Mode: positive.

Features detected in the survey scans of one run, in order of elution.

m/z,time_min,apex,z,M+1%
114.957,6.64,4.2e1,-,-
147.936,6.65,8.4e1,-,-
182.964,6.65,6.9e1,-,-
422.176,6.65,5.0e1,-,-
601.270,6.65,4.2e1,-,-
140.992,6.66,9.5e1,-,-
495.228,6.66,7.0e1,-,-
647.280,6.66,5.3e1,-,-
335.064,6.67,3.5e1,-,-
493.091,6.68,7.9e1,-,-
149.024,6.68,4.5e1,-,-
408.986,6.68,3.1e1,-,-
141.987,6.73,4.3e1,-,-
178.994,6.78,5.5e1,-,-
114.960,6.78,4.3e1,-,-
297.084,6.78,3.6e1,-,-
182.965,6.80,6.5e1,-,-
177.055,6.80,5.4e1,-,-
149.024,6.80,3.9e1,-,-
145.956,6.82,1.1e2,1,12
633.259,6.84,1.1e2,1,38
209.120,6.85,4.6e1,-,-
142.991,6.86,4.1e1,-,-
128.953,6.86,3.5e1,-,-
156.990,6.86,3.0e1,-,-
186.972,6.87,9.4e1,-,-
449.095,6.87,4.8e1,-,-
579.158,6.91,4.3e1,-,-
140.953,6.93,1.1e2,-,-
100.960,6.93,4.5e1,-,-
178.992,6.94,6.9e1,-,-
184.924,6.94,3.0e1,-,-
114.959,6.98,4.4e1,-,-
297.085,6.98,3.1e1,-,-
133.932,7.01,3.4e1,-,-
141.960,7.03,5.6e1,-,-
100.958,7.04,3.4e1,-,-
579.162,7.04,6.9e1,1,32
119.960,7.04,3.6e1,-,-
882.397,7.07,4.2e1,-,-
141.984,7.08,3.0e1,-,-
139.988,7.10,7.9e1,-,-
141.959,7.11,5.9e1,-,-
147.935,7.12,9.3e1,-,-
114.959,7.15,3.2e1,-,-
600.295,7.17,3.5e1,-,-
177.056,7.18,4.8e1,-,-
182.963,7.19,7.1e1,-,-
174.958,7.21,3.1e1,-,-
209.119,7.22,4.2e1,-,-
422.169,7.23,3.0e1,-,-
114.960,7.24,3.8e1,-,-
140.993,7.26,1.0e2,-,-
100.961,7.26,3.6e1,-,-
186.979,7.27,7.7e1,-,-
119.960,7.31,3.2e1,-,-
226.179,7.31,6.4e1,-,-
474.123,7.32,4.1e1,-,-
364.017,7.32,3.7e1,-,-
231.049,7.32,3.2e1,-,-
476.146,7.32,3.2e1,-,-
262.970,7.32,3.1e1,-,-
324.988,7.33,4.2e1,-,-
396.214,7.33,3.6e1,-,-
437.115,7.34,5.1e1,-,-
324.983,7.34,4.2e1,-,-
100.957,7.34,3.1e1,-,-
116.961,7.35,3.6e1,-,-
154.968,7.37,7.5e1,-,-
142.991,7.37,4.2e1,-,-
156.990,7.39,3.2e1,-,-
149.026,7.42,3.5e1,-,-
135.973,7.42,3.4e1,-,-
698.257,7.43,3.6e1,1,36
133.930,7.45,3.3e1,-,-
177.054,7.46,5.5e1,-,-
297.084,7.47,3.0e1,-,-
142.992,7.48,4.5e1,-,-
187.925,7.48,3.3e1,-,-
140.994,7.48,8.6e1,-,-
100.960,7.48,3.6e1,-,-
108.908,7.48,3.3e1,-,-
661.250,7.48,3.0e1,-,-
390.983,7.49,4.9e1,-,-
220.082,7.51,5.0e1,-,-
432.003,7.51,3.5e1,-,-
284.963,7.52,5.8e1,-,-
286.958,7.52,5.5e1,-,-
140.995,7.53,8.6e1,-,-
111.520,7.53,4.5e1,-,-
112.016,7.54,1.3e2,-,-
186.979,7.54,7.6e1,1,20
141.958,7.56,6.3e1,-,-
846.331,7.59,4.7e1,-,-
846.341,7.60,5.5e1,1,83
114.959,7.60,5.0e1,-,-
227.125,7.61,8.3e1,-,-
133.934,7.64,3.2e1,-,-
142.991,7.65,3.6e1,-,-
291.216,7.68,3.4e1,-,-
